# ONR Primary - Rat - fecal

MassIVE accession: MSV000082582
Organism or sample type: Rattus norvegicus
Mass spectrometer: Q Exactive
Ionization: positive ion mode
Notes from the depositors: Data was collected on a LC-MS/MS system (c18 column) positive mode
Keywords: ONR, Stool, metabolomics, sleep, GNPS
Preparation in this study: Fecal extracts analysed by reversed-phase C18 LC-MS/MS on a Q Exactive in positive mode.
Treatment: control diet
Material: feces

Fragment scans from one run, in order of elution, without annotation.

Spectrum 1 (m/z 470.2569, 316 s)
m/z:
80.9482 429.2320 430.2356 447.2417 448.2464
norm. int.:
5 26 5 100 11

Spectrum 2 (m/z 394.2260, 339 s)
m/z:
183.9001 335.1891 353.1998 371.2097
norm. int.:
6 57 100 43

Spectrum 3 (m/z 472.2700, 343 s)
m/z:
80.9480 93.1303 109.0173 175.1505 220.2597 229.8704 413.2351 431.2480 449.2565 467.2690
norm. int.:
100 5 5 6 6 6 28 52 93 12

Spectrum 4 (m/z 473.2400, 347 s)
m/z:
80.9481 431.2476 437.2625 449.2560 450.2616
norm. int.:
100 13 14 17 11

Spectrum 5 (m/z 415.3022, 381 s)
m/z:
80.9481 90.9770 115.0367 415.3034
norm. int.:
2 2 38 100

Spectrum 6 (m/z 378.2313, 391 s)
m/z:
319.1947 337.2047 338.2079 355.2160 356.2207
norm. int.:
59 100 6 59 10

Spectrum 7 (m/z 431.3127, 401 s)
m/z:
77.0513 90.9768 158.9644 202.8918 226.9521 232.0918 431.3133
norm. int.:
2 34 25 3 14 3 100

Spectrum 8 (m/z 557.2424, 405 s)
m/z:
90.9767 122.1523 157.1584 421.2695 487.0801 489.2594 557.2402
norm. int.:
53 6 6 100 8 14 7

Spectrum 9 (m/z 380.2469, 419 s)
m/z:
73.0141 158.2000 257.0593 258.3078 321.2108 339.2212 357.2315 375.2408
norm. int.:
4 5 4 5 50 100 42 6

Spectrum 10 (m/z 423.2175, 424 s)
m/z:
82.9452 90.9769 91.9416 118.8963 183.0922 212.0972 288.1143 289.1161 331.1693 423.2186
norm. int.:
9 11 7 7 15 8 46 7 40 100

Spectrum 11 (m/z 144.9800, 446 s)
m/z:
62.9295 103.9556 121.9662 144.9822
norm. int.:
20 11 100 6

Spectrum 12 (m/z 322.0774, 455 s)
m/z:
281.0516 283.0311 299.0615 300.0616
norm. int.:
13 15 100 15
